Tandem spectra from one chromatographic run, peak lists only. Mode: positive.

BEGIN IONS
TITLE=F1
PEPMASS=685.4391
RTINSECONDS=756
82.946 4
90.977 4
132.990 3
147.005 3
158.964 6
206.893 5
216.922 9
218.924 8
226.953 11
323.196 4
325.164 4
342.902 4
683.539 4
685.435 100
END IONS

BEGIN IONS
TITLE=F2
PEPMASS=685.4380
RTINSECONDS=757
158.964 8
206.895 4
216.922 5
218.921 7
226.950 11
280.895 4
342.871 5
518.997 3
683.550 4
685.436 100
END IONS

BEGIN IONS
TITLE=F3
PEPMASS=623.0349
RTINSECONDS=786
90.978 4
158.966 17
216.926 15
218.925 4
226.952 23
331.951 5
333.948 4
351.960 7
352.896 4
393.973 7
413.977 5
415.973 8
455.992 12
475.992 14
477.988 22
540.007 62
541.009 10
558.017 16
559.023 6
623.034 100
END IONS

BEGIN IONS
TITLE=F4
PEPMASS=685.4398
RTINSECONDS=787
80.949 5
90.978 4
158.964 7
200.952 2
216.924 22
218.924 8
226.954 18
231.064 3
274.880 3
280.898 3
344.873 2
352.902 2
354.901 3
410.859 2
472.890 3
685.438 100
END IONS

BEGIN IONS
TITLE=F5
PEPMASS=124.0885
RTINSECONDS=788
77.039 25
78.039 6
79.056 60
80.057 16
91.043 5
92.053 14
93.056 7
95.050 23
104.054 5
105.045 12
106.066 100
107.073 37
120.082 40
121.089 65
122.095 31
END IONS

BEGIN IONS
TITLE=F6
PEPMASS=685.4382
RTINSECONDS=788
158.966 16
165.021 4
200.947 4
216.924 22
217.086 4
217.928 5
218.922 23
226.952 26
275.054 4
284.907 4
344.865 4
352.897 8
410.852 10
683.394 4
685.435 100
END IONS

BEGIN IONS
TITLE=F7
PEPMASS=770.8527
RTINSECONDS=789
90.979 5
158.967 16
226.952 100
294.937 12
362.928 49
430.915 26
498.903 7
END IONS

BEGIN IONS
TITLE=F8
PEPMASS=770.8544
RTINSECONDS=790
90.977 6
158.967 15
200.952 4
226.953 100
227.956 5
294.940 8
362.926 40
430.913 22
498.900 5
566.889 5
END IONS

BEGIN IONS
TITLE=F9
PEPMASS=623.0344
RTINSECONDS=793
125.993 5
269.938 4
280.896 5
289.946 4
291.938 4
331.952 7
351.960 4
393.970 17
413.981 9
415.972 14
455.986 15
457.984 4
475.992 15
477.991 30
478.993 4
540.006 97
541.011 15
558.018 24
623.032 100
END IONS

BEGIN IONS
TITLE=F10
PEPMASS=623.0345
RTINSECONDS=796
289.943 4
331.957 8
351.959 5
353.953 3
393.974 15
413.978 9
415.972 9
455.990 15
457.986 5
475.995 16
477.991 30
540.007 77
541.010 11
558.018 22
559.019 3
623.031 100
END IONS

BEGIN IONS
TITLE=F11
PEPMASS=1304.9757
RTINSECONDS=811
305.897 5
323.911 7
622.043 8
683.947 8
701.958 58
702.969 17
703.957 35
704.977 4
851.926 5
852.918 4
885.911 4
1211.396 4
1304.972 100
END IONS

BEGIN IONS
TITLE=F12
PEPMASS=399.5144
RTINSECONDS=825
72.937 7
113.963 7
115.960 100
116.962 10
117.960 11
118.968 8
131.974 9
133.972 32
134.971 5
149.988 4
151.987 5
161.002 5
179.976 4
295.983 4
298.976 5
307.976 6
315.985 4
316.988 12
326.984 4
331.956 6
335.990 4
336.993 7
338.986 5
346.992 5
347.989 4
350.982 4
373.006 4
373.965 4
END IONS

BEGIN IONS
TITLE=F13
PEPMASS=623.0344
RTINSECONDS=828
289.944 3
331.955 7
351.961 5
393.972 13
413.978 10
415.974 9
455.988 14
457.983 4
475.995 14
477.990 28
540.006 76
541.010 11
558.018 25
623.032 100
END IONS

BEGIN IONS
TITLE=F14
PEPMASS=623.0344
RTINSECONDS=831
289.944 3
331.956 5
351.961 7
393.974 14
413.980 8
415.972 10
455.988 14
475.994 14
477.990 29
540.006 74
541.008 11
558.017 25
623.032 100
END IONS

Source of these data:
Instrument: maXis
Run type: blank
Dataset: IBD Severity Part 2 Human Samples
